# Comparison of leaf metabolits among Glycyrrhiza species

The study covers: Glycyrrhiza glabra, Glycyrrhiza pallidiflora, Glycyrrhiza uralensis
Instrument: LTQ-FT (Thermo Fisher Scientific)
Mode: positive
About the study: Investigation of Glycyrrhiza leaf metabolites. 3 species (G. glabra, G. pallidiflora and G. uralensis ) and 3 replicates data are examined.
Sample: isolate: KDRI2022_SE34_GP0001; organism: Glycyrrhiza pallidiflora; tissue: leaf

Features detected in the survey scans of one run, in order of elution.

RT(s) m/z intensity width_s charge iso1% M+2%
302 609.291 1.6e6 8 - - -
304 609.281 2.0e5 22 1 27 -
308 208.039 1.3e5 14 - - -
312 265.016 1.7e5 14 1 25 33
325 376.038 1.0e5 16 1 21 85
340 374.809 3.2e5 13 - - -
340 626.693 2.2e5 12 1 16 49
341 542.732 2.2e5 12 - - -
341 458.770 1.9e5 12 1 8 57
341 710.655 1.8e5 10 1 16 80
341 544.730 1.4e5 12 - - -
341 794.617 1.2e5 10 1 20 58
343 290.847 2.4e5 13 - - -
344 448.741 1.4e5 7 - - -
344 616.665 1.3e5 6 - - -
344 702.624 1.1e5 6 - - -
344 618.662 1.1e5 6 - - -
346 280.819 1.2e5 6 - - -
346 532.703 1.1e5 6 - - -
365 564.214 6.6e5 9 1 24 -
365 455.116 1.6e5 11 - - -
365 564.193 1.0e5 9 1 27 -
367 504.193 4.1e5 9 1 21 -
367 439.143 1.6e5 9 1 13 -
376 491.184 1.1e5 12 1 17 -
379 681.232 2.9e5 9 - - -
379 527.159 1.7e5 9 1 15 -
379 522.203 1.5e5 15 1 19 -
381 519.178 5.3e5 9 1 16 -
381 861.296 1.2e5 7 - - -
383 381.080 1.5e5 18 1 13 6
385 360.150 5.1e5 16 1 15 3
385 702.267 3.0e5 16 1 26 6
385 365.106 2.5e5 18 1 11 -
385 325.113 2.2e5 9 1 8 -
385 1044.383 1.8e5 10 1 42 11
385 360.141 1.1e5 16 1 16 -
388 707.222 2.5e5 16 - - -
390 376.038 1.1e5 30 1 18 -
391 458.187 1.4e5 7 1 19 -
